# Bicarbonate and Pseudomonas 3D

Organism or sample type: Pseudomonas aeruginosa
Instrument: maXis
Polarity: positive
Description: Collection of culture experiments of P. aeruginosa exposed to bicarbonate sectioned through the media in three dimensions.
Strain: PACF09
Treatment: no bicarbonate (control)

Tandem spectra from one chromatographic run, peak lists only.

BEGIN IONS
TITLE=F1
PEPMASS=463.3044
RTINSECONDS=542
463.3010 100
461.3646 34
461.1419 15
444.5057 16
418.3423 16
402.3022 16
367.2258 21
351.1717 26
323.1711 16
312.2907 18
307.2596 18
306.3404 19
306.2052 15
302.1343 19
283.0512 16
281.1781 16
245.2243 17
242.2815 16
239.0410 16
227.2080 24
205.1911 17
199.0487 30
191.1062 18
184.0747 20
173.0955 16
166.0509 18
163.0623 21
160.0932 18
143.0849 20
140.0645 18
136.0727 16
121.0214 18
114.0906 17
109.1076 20
88.0785 23
85.1019 22
END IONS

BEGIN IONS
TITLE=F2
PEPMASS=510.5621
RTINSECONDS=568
510.5587 100
508.5811 40
495.3982 10
493.5531 12
492.5464 12
491.3933 8
448.4125 7
394.2456 9
383.3259 12
349.2581 8
333.2159 10
324.3777 10
299.1019 7
287.3183 7
286.3057 24
285.3035 8
284.1462 7
282.3181 18
270.3090 8
264.2733 12
258.2861 18
254.2855 10
240.2785 7
225.8529 8
219.0282 8
211.0760 7
207.2152 9
184.0740 13
171.0785 8
167.1030 10
165.1276 7
163.1082 7
160.1136 8
148.1028 8
120.0873 7
116.0697 9
END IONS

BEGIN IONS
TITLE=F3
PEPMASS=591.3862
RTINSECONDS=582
591.3846 100
589.3649 12
571.4896 10
545.4113 13
544.4358 11
543.4066 10
511.4174 10
506.5560 11
480.2638 17
479.2620 16
478.5225 10
478.2703 11
427.1882 11
330.0730 12
308.2881 11
307.3082 10
307.1514 10
293.2888 14
293.2208 10
264.2637 11
253.0662 18
225.1003 10
213.1659 14
211.0756 10
205.0856 11
184.1009 10
184.0720 15
165.1145 17
155.1121 14
140.0668 10
138.1419 13
132.1091 12
121.0694 11
118.0870 11
104.1069 12
102.0594 12
END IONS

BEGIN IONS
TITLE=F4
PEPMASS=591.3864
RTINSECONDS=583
591.3834 100
589.5153 7
589.4053 7
589.3661 7
589.2891 7
588.4124 6
573.4752 7
545.3411 6
543.5276 6
497.3198 6
488.3043 11
480.2629 9
479.2668 21
401.3380 6
363.2256 7
349.1664 7
337.1606 6
305.2489 7
293.1734 7
286.3129 7
286.1802 7
279.1804 7
254.0813 9
253.0684 8
233.1948 6
211.0868 7
205.1142 6
184.0719 13
153.0814 8
150.0711 7
132.1031 6
131.0919 7
130.0742 9
109.0661 7
94.0746 7
86.1102 8
END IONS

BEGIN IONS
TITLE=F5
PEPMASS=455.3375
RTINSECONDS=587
453.5177 7
453.2087 6
452.5190 20
437.4927 6
403.1801 6
340.3145 8
313.1240 6
298.2756 6
286.3081 6
283.1807 6
282.3241 7
258.2817 6
255.2871 8
254.2844 10
226.2527 19
203.2226 6
198.2226 10
189.0325 7
171.0699 17
154.0603 22
153.0551 100
136.0459 6
135.0450 24
132.1041 9
127.0854 6
126.9958 6
126.0635 9
125.0608 32
125.0209 6
118.0915 6
111.1185 6
97.1026 6
97.0641 10
85.0620 6
81.0781 6
77.0378 6
END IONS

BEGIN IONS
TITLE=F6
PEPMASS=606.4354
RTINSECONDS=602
606.4307 68
604.5777 28
603.3943 19
557.4254 18
494.3119 26
451.3631 17
436.2957 27
434.2895 72
365.1731 18
364.1776 21
339.2953 19
323.1673 18
322.1679 19
311.0166 18
295.1506 17
279.1350 17
277.1637 35
276.1579 100
268.2339 22
268.1753 17
265.9435 18
258.1507 74
248.1322 19
240.0654 17
235.1372 36
220.1294 18
217.1272 27
213.1137 18
184.0719 29
171.1172 17
167.0888 17
166.0923 24
149.1352 18
140.0785 19
118.1237 17
54.9806 19
END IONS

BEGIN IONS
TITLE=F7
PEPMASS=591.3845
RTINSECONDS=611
591.3854 100
589.4435 10
589.3858 13
588.4559 10
543.4801 10
524.5776 10
480.2996 10
480.2720 11
479.2590 27
401.3013 12
367.1413 9
327.3264 11
300.1457 10
279.0795 10
277.1555 10
262.2499 10
254.2836 11
236.0595 10
213.0758 20
211.0595 17
208.1054 10
207.1287 9
201.1051 10
197.0662 10
193.0533 20
185.0736 9
184.0771 9
167.0680 17
166.1049 12
166.0875 13
161.1309 10
150.0659 11
125.0929 10
124.1050 11
119.0827 9
101.0656 11
END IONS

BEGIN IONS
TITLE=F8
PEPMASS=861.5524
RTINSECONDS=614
861.5585 16
858.5367 11
731.4135 14
729.8347 10
693.4499 9
693.3322 10
677.3516 9
675.6671 8
675.3587 36
638.3072 13
619.2939 27
583.3657 23
582.2436 22
581.2386 41
563.2261 24
529.2985 14
528.3059 29
527.4051 9
527.2985 100
474.2361 9
473.2516 15
472.3376 14
472.2434 20
471.2380 78
431.1583 10
417.1770 14
416.1816 15
415.1779 69
397.7775 9
271.0114 9
268.0777 8
265.1047 9
251.1524 14
239.1732 10
199.1286 8
163.1138 11
END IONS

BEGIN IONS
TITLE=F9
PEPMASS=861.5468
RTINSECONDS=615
858.5347 10
787.4996 14
733.4173 10
732.4143 17
731.4063 44
693.3619 34
676.3674 18
675.3439 27
638.2964 13
637.3005 31
621.2981 10
620.2923 19
619.2886 35
618.1578 10
583.3629 16
582.2394 29
581.3007 16
581.2372 51
579.5001 9
575.4969 10
564.2180 16
563.2274 41
529.2986 17
528.2971 55
527.3000 87
472.3236 11
472.2404 39
471.2365 100
471.0759 12
433.1879 12
417.1644 14
416.1773 41
415.1735 86
220.1821 11
219.1736 9
205.1251 15
END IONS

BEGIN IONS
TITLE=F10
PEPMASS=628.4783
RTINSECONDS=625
608.5689 13
574.2637 12
569.5337 12
524.4692 14
407.4619 15
389.3502 14
372.2406 14
362.3092 15
351.2256 15
350.0642 15
335.1341 14
330.1960 12
300.1578 12
288.1975 14
264.1216 13
245.1091 12
227.0989 18
226.1807 13
226.0782 15
225.0745 100
209.0704 18
208.1287 16
207.0701 14
197.0890 20
189.0542 22
179.0781 24
173.0966 16
165.1146 12
161.0591 16
124.0846 14
123.1232 13
123.0923 13
111.1142 16
101.0740 14
97.1162 15
97.0986 14
END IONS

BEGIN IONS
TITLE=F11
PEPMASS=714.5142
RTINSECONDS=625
712.4303 4
611.4706 3
610.4821 6
578.5213 10
577.5167 48
576.5856 4
576.5068 24
575.5034 100
440.3536 4
393.2391 4
337.2772 7
313.2861 4
308.1537 4
306.2847 5
299.1427 4
298.3216 3
290.1363 3
281.1392 5
269.1048 4
263.2389 7
261.0792 4
251.0885 4
239.2358 8
225.0775 14
179.0711 5
161.1286 6
132.1010 8
131.9764 3
130.1558 3
123.1166 3
122.0997 3
111.1163 4
107.0883 3
99.1187 7
97.0990 5
95.0859 4
END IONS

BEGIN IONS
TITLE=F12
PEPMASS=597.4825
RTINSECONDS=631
595.4182 9
594.6621 12
572.1026 13
526.2959 9
442.4498 8
411.2769 11
393.3571 9
361.2804 9
355.0543 8
337.2031 15
313.2677 14
295.2290 9
282.2823 9
282.1320 9
281.1388 33
264.1237 53
262.1057 26
260.2446 11
260.1670 10
253.1471 9
226.0896 11
225.0761 100
220.0976 22
207.0656 40
192.1413 14
190.1223 11
179.0740 14
148.0745 9
139.0171 10
137.0645 9
117.0674 9
115.1013 9
107.0841 9
98.0902 9
82.9049 9
66.0233 11
END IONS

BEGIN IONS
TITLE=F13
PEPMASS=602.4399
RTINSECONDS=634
602.4413 87
600.4213 29
493.2733 25
491.3286 19
490.3802 11
490.3167 16
475.3369 11
464.3838 11
433.2520 17
337.2007 29
321.1149 11
281.1413 34
281.0451 13
265.1406 12
255.0901 17
235.2241 11
225.0770 100
221.0448 13
219.2135 15
211.0962 11
207.0645 17
205.1229 11
193.1628 12
189.0654 11
183.0972 12
181.0844 17
179.1006 12
179.0732 36
162.1169 11
153.0914 13
151.0689 12
135.1169 15
135.0822 10
133.1004 12
109.0350 19
105.0717 12
END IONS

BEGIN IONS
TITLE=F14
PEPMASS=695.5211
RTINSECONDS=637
663.4575 6
608.4722 7
577.5328 6
552.4958 9
551.5130 13
528.3209 6
501.9373 6
457.4366 6
435.2263 6
397.2870 6
377.2177 11
353.2224 6
345.2023 8
330.2148 8
327.1550 7
321.2814 7
321.1559 15
320.1496 100
319.9253 7
302.1401 18
277.0374 7
276.1481 7
274.1505 23
264.2612 6
253.0773 6
247.1399 6
246.1481 6
240.2448 7
237.1000 6
236.1338 7
230.2449 6
230.1483 6
185.0743 7
147.0573 8
99.1190 7
97.1027 7
END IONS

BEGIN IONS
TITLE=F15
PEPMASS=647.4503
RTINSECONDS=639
647.4471 100
645.6193 9
601.3568 7
586.5326 7
586.4411 8
583.4363 7
577.3304 7
560.6165 8
551.3220 8
536.3317 12
535.3247 19
534.3528 12
520.5293 7
517.4589 8
490.5950 7
487.3466 9
447.2799 7
445.4110 7
435.4033 9
405.1816 9
357.2339 7
307.7647 7
278.1759 7
265.2663 9
257.1798 10
247.1672 9
229.1957 9
207.0659 7
182.0600 8
181.0529 8
179.1215 7
157.1065 10
150.0588 9
140.0832 7
121.1065 9
74.0915 9
END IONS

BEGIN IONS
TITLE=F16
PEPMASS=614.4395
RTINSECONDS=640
614.4377 100
612.8669 3
612.5471 3
612.4094 5
513.3657 4
503.3169 5
502.3140 18
400.2351 3
390.1942 16
368.0182 3
362.2484 4
319.2633 4
291.2226 3
277.1215 4
261.1609 3
251.1522 4
249.0804 4
239.0900 6
226.0945 4
221.0798 3
206.1031 4
197.0831 4
193.0878 4
189.1634 4
184.0665 4
182.0654 4
181.0582 7
179.0364 3
149.0561 3
148.0928 5
139.0780 5
124.0889 4
118.0883 9
109.1054 4
107.0471 4
88.0411 5
END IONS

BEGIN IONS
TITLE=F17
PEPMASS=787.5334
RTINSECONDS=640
784.5847 6
664.5295 5
664.4562 10
663.4556 21
610.4016 4
609.3933 5
608.3987 5
607.4723 5
607.3918 7
603.5280 5
579.1899 5
569.3530 4
552.3430 6
551.3290 19
497.2793 5
495.2643 10
421.4840 4
311.3111 6
272.9720 6
231.1228 4
185.0757 8
184.0731 73
177.1185 5
164.0157 6
130.1557 5
126.0851 8
125.0761 12
124.0871 100
123.9495 5
123.0913 4
109.1469 4
109.1179 6
107.0594 4
95.0836 5
86.0308 5
78.9000 5
END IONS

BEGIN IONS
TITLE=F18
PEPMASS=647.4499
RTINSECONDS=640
647.4478 100
645.5611 8
644.4521 8
636.2748 9
536.3301 12
535.3299 28
533.4571 10
517.3144 8
507.4376 8
474.4566 10
464.2544 9
423.2041 15
421.2840 11
414.3521 9
363.2441 8
361.4241 13
345.3195 10
337.2661 10
325.1472 9
316.1948 9
282.3090 8
279.0818 9
268.3022 11
264.2692 9
264.1538 9
233.0852 9
207.1190 9
177.1053 9
176.1383 9
165.0838 8
137.0646 12
134.0949 9
125.0741 13
109.1075 8
97.0652 11
95.0875 10
END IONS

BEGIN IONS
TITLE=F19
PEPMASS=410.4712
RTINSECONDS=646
410.4704 100
408.3037 13
395.3834 11
393.2931 12
363.3000 12
349.3196 12
331.3373 14
313.2458 10
313.1825 10
279.1376 11
264.1725 11
256.2046 13
242.2851 24
228.2361 12
228.1490 12
214.2535 12
201.1612 10
193.1923 13
190.1184 11
185.1301 10
184.0716 12
182.0971 10
179.1796 12
168.0981 12
165.1090 11
151.1098 12
149.0241 12
148.1263 12
139.1152 15
136.0769 12
131.0550 12
124.0863 16
118.0694 13
110.0999 12
104.1076 14
95.0825 14
END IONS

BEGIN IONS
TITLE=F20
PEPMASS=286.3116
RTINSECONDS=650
284.3014 8
244.1169 7
240.2291 9
230.1179 6
228.1170 8
224.0758 8
215.1386 6
214.1193 7
203.0923 7
202.0906 8
199.0627 7
198.0866 6
196.1219 6
196.0690 7
194.8711 7
189.0787 12
188.0743 35
187.0562 24
186.0856 7
186.0560 100
176.0718 32
175.0645 67
175.0103 8
174.0589 9
173.1151 7
168.0989 6
157.0993 7
153.0717 7
148.0665 7
147.0671 33
146.0596 23
132.0771 6
104.0513 6
103.0540 6
102.0897 6
79.9525 8
END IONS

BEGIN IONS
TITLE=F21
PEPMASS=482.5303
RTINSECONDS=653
482.5316 100
480.5517 91
480.4143 3
465.5288 5
464.5157 17
463.5270 3
448.4276 3
352.3853 3
345.0391 3
338.3821 3
313.0253 3
303.2378 3
286.3068 4
284.3235 4
282.3142 7
270.3185 4
261.1451 3
258.2816 11
257.3076 3
256.9952 3
256.2949 3
255.2879 6
254.2847 31
242.2830 3
238.0126 3
231.2590 3
230.2463 10
228.2729 6
227.2769 3
226.2548 9
168.0549 3
135.1141 3
121.0979 3
95.0837 3
93.0669 3
85.0976 4
END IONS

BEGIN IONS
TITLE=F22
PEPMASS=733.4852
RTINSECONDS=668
733.4866 100
730.5205 22
729.4861 17
727.2222 10
673.4599 23
620.4153 12
592.5458 9
591.5481 10
590.5661 10
562.3422 11
561.3538 17
526.9125 11
371.2903 11
353.3189 10
353.1529 12
351.3189 12
344.3307 11
335.1488 10
318.1459 11
298.1068 13
297.0963 10
279.1353 10
279.0842 20
269.1204 11
261.0841 10
243.0725 16
233.0764 12
207.1091 12
185.0803 10
184.0735 90
170.0581 16
157.1964 15
155.9800 10
155.0974 13
136.0658 11
95.0837 13
END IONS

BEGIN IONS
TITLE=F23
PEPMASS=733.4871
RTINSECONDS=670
733.4899 100
731.5312 17
731.3212 7
730.5107 13
676.4641 7
674.4742 10
673.4634 21
617.4083 8
592.5199 8
591.5350 15
561.3447 12
548.5542 8
541.4401 10
508.2585 7
425.3135 8
376.2907 7
354.1627 7
353.1534 12
316.1390 8
297.0916 11
280.0929 7
279.2718 8
279.0894 32
261.0715 8
258.1121 9
251.0928 16
217.0898 14
207.0986 19
201.0607 7
187.0727 9
184.0737 64
183.9186 7
154.1336 8
149.0600 8
136.1216 9
95.0799 9
END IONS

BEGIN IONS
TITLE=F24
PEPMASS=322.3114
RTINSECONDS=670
322.3115 100
320.3032 6
306.2121 4
304.8986 6
303.1378 8
294.2809 6
282.1560 6
281.1218 5
257.8088 7
236.1992 6
224.1444 7
223.2851 7
213.1664 7
210.0866 5
207.1780 7
202.0908 5
199.1036 6
178.0991 9
172.0445 7
166.0536 8
163.0286 8
161.0936 8
159.9727 5
151.0739 4
146.0296 8
145.0991 6
138.0885 6
137.0998 6
137.0067 9
136.1216 5
133.1026 6
133.0797 7
124.0737 6
110.0610 7
97.0576 8
79.0533 12
END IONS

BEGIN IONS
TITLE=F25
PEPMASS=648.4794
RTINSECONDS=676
648.4889 64
646.6816 52
630.5096 66
535.3170 78
491.3263 52
490.3381 59
475.3022 62
462.2869 64
413.2847 57
408.2205 57
407.2371 49
378.2204 60
363.1912 47
350.1757 53
336.1646 50
330.3186 49
322.1608 46
307.2733 61
304.1525 80
297.0936 47
295.1437 53
286.1462 89
264.2708 61
258.1500 55
227.1059 51
214.8351 69
214.0870 53
211.0570 100
210.9486 51
199.1384 51
193.0553 48
192.2104 68
191.1314 60
190.1161 59
159.1187 65
152.1113 56
END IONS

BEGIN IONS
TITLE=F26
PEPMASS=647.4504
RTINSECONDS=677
647.4488 100
630.2778 9
590.4684 9
550.4783 9
537.3261 9
536.3262 17
535.3229 31
490.3521 9
477.3932 10
462.2846 13
434.2888 11
424.2438 11
421.2479 9
419.3284 8
407.2375 9
402.1110 9
379.2383 9
377.2434 9
322.1690 16
304.1550 19
294.1295 9
279.0895 9
276.1654 12
264.2640 18
237.1180 14
235.2026 8
235.0197 9
211.0634 19
191.1566 9
190.1222 9
181.0478 17
162.0561 11
159.1189 8
149.1375 9
124.0848 9
86.0973 11
END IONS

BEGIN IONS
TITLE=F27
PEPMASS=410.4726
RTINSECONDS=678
410.4726 100
408.4174 7
408.3652 7
362.1653 8
355.3092 7
345.2938 8
327.2585 9
324.2769 15
289.2551 10
284.3033 7
283.2585 8
266.2841 7
258.0670 8
242.2944 11
240.2680 8
239.1639 7
239.1208 8
204.0933 8
186.2231 7
166.0969 8
163.1459 8
161.0605 7
160.0906 9
158.1448 9
153.1895 7
137.8570 9
132.1043 11
130.1626 9
130.0991 9
113.1095 8
107.0862 9
101.0699 7
99.0138 9
89.0194 8
86.0972 7
80.0591 10
END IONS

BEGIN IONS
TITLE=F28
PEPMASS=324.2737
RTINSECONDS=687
324.2735 100
322.3158 7
304.2573 7
286.3289 7
284.2875 9
282.1598 8
280.2131 6
279.0928 6
278.1207 7
272.2116 8
267.1290 6
254.0725 7
248.1474 9
241.1146 6
241.0869 6
226.1103 7
198.2214 7
190.0299 13
182.1010 9
180.0333 7
179.1541 8
178.0782 6
159.0416 7
146.0395 8
126.0368 6
125.1346 7
119.0876 8
115.0356 6
113.0254 7
108.0556 9
107.0866 10
105.0658 7
103.0361 10
100.0173 10
99.0162 17
93.0653 7
END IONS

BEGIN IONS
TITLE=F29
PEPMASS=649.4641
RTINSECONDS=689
649.4647 100
647.6088 12
647.4507 91
646.6188 21
631.2765 14
590.4476 16
589.4692 12
589.4377 25
586.3844 12
578.3827 14
537.3430 16
535.3291 15
519.4016 14
509.3344 14
478.3015 12
477.3180 18
425.2097 12
366.1945 18
308.1211 14
306.2467 12
306.1841 15
285.3067 16
276.1577 12
264.2899 13
229.0878 14
222.1132 14
215.0764 13
214.0749 13
213.0745 50
209.1942 14
177.0553 15
165.0611 15
149.0599 12
114.0907 14
101.0658 13
86.0678 17
END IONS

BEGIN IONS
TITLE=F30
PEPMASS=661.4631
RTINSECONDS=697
661.4617 100
659.6185 7
659.5420 12
658.6489 7
658.5876 8
623.2626 7
622.5532 8
617.4142 7
601.4379 9
550.3409 10
549.3346 24
489.3174 16
476.1581 8
459.2678 8
445.2333 7
437.2173 8
405.2923 7
398.9384 7
377.2531 9
377.2013 6
376.3155 8
369.3261 9
332.1879 7
311.2784 8
297.2261 7
278.9447 6
234.1661 7
233.1664 8
227.0991 7
226.0752 9
225.0726 19
213.1187 8
197.0769 7
179.0730 15
141.0939 6
133.0829 8
END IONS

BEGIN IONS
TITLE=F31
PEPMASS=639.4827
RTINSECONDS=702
637.5283 10
636.4813 11
585.1286 10
378.2286 11
319.1821 10
301.2922 11
264.2597 12
261.1741 12
256.1929 10
250.8786 12
249.1373 13
247.1364 11
243.0851 23
236.1303 12
226.0759 10
225.0764 100
224.7636 10
218.1140 10
211.0874 14
208.0858 18
208.0658 14
207.0628 22
197.0796 18
189.0544 14
188.1153 13
182.9304 11
180.0702 10
179.0686 26
166.1355 10
161.1288 14
155.0653 10
133.0910 19
122.0712 12
102.0735 14
100.0790 15
86.0973 17
END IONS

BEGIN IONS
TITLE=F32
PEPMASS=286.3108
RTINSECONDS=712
284.2863 8
244.1334 8
230.1295 8
227.1088 8
226.1272 9
226.0854 8
222.1009 8
216.1277 9
215.0915 16
214.0839 9
210.1004 11
202.0855 15
201.1193 8
200.0706 15
199.0634 8
191.1397 11
189.0778 12
188.0732 51
187.0597 20
186.0550 79
186.0160 10
179.0895 9
178.0350 8
176.0657 19
175.0620 100
174.0547 15
166.1301 9
165.0735 9
158.0647 20
155.0625 9
147.0675 20
146.0616 24
130.0617 12
124.0889 9
124.0667 9
117.0566 9
END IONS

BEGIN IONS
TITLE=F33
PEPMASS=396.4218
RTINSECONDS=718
396.4199 100
394.4055 9
394.3427 9
381.2547 13
379.3108 20
352.1996 8
351.1371 10
350.1916 8
349.3440 8
335.1605 9
330.1824 10
327.2666 8
310.3518 11
298.1542 12
283.8820 10
283.2426 12
279.0894 11
278.1272 12
275.2801 10
268.3031 8
264.2387 8
211.1138 12
211.0792 11
191.1048 11
190.1167 13
172.1692 25
158.1578 12
154.1584 12
153.1260 9
150.0301 10
147.0766 20
146.1427 14
144.1394 10
98.9805 13
84.0804 13
60.8891 11
END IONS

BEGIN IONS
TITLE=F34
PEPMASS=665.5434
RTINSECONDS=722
663.4033 8
662.5894 12
662.4627 21
647.6008 8
559.3785 8
558.3758 11
485.3863 9
408.3162 10
389.2513 8
337.2364 9
301.0759 8
295.1376 16
294.1330 32
277.1271 17
276.1247 100
266.1409 8
259.0157 8
249.1796 9
248.1313 11
229.1682 9
221.1182 11
206.1456 8
205.1906 11
205.1452 9
204.1402 63
203.1260 9
202.1268 10
177.1276 10
174.1254 11
167.1126 9
147.1169 9
135.0783 8
124.0887 9
123.0061 9
121.0648 16
116.0671 8
END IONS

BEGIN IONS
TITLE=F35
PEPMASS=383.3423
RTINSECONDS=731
383.3425 100
381.3474 9
379.3777 8
361.7686 10
349.3099 6
338.2969 9
324.3270 12
323.1864 13
312.3260 13
297.1865 7
294.3148 10
262.2096 11
242.2823 7
225.2199 11
216.2655 6
214.1396 11
212.2385 12
195.1515 10
193.1986 14
185.1088 13
185.0876 13
179.1458 10
172.0992 7
171.0975 13
163.1487 13
163.1080 8
159.0938 9
125.0720 15
124.0913 14
106.0705 13
86.0900 15
END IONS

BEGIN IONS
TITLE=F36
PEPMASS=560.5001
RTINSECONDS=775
560.5013 100
558.4742 5
557.4857 7
549.9403 7
540.4624 5
525.3151 6
522.5486 11
514.4373 6
512.5229 6
512.4599 6
448.3308 6
421.3527 6
417.3836 6
384.7502 6
335.2716 7
324.3192 9
293.3121 6
284.2874 9
278.1821 8
277.1817 6
273.2508 9
268.2952 6
266.2543 8
260.1623 6
252.2272 6
247.1637 5
194.0638 5
176.0744 5
164.7951 5
159.1184 6
135.0817 6
131.0824 8
127.0603 9
124.0857 7
121.0626 7
119.0869 6
END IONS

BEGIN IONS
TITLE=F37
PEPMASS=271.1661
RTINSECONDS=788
239.1793 13
231.1402 44
230.1690 12
230.1393 96
228.1107 11
214.1034 20
205.1170 11
203.1091 12
200.1256 14
190.1272 15
189.8203 18
188.1206 14
188.0879 13
187.1023 14
186.0561 15
184.1044 14
175.1216 12
172.0901 23
170.0917 16
159.1339 15
159.0737 39
150.0979 11
150.0516 11
149.0854 15
148.0873 100
146.0703 11
140.0457 15
137.0740 12
134.0618 15
124.0869 12
119.0872 13
109.0702 11
107.0595 21
105.0675 11
101.0098 15
100.0750 11
END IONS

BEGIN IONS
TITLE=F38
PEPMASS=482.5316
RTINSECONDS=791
482.5339 98
480.5513 100
465.4051 9
464.5293 18
447.4207 8
447.1810 8
423.2303 10
412.1839 10
403.3849 9
362.1819 9
324.3248 11
318.2107 12
316.1079 8
313.1495 8
312.1338 8
282.3188 12
269.3105 10
266.0808 8
256.2637 16
254.2839 32
230.2543 11
227.2537 8
226.2597 21
209.1632 10
202.0856 10
190.9731 12
173.1391 10
168.1457 10
164.1562 10
161.9984 8
129.1039 8
127.1463 8
124.0851 15
110.0819 13
101.0721 12
83.0829 11
END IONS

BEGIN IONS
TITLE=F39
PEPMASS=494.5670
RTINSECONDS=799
494.5676 100
486.3911 7
460.4594 5
431.0926 5
403.0483 5
366.8642 5
350.6933 4
336.8797 4
331.2192 4
305.1657 4
300.8680 8
296.1251 5
255.2266 5
249.1467 5
247.1207 5
243.2858 5
239.0658 4
230.1450 5
229.1027 6
227.1362 4
220.9061 5
218.9662 4
210.1441 7
207.0949 4
203.0243 4
187.1432 6
184.0744 5
181.0291 4
178.1175 5
171.0368 4
167.0001 5
166.1047 5
158.9936 6
125.0720 5
106.1401 5
95.0838 4
END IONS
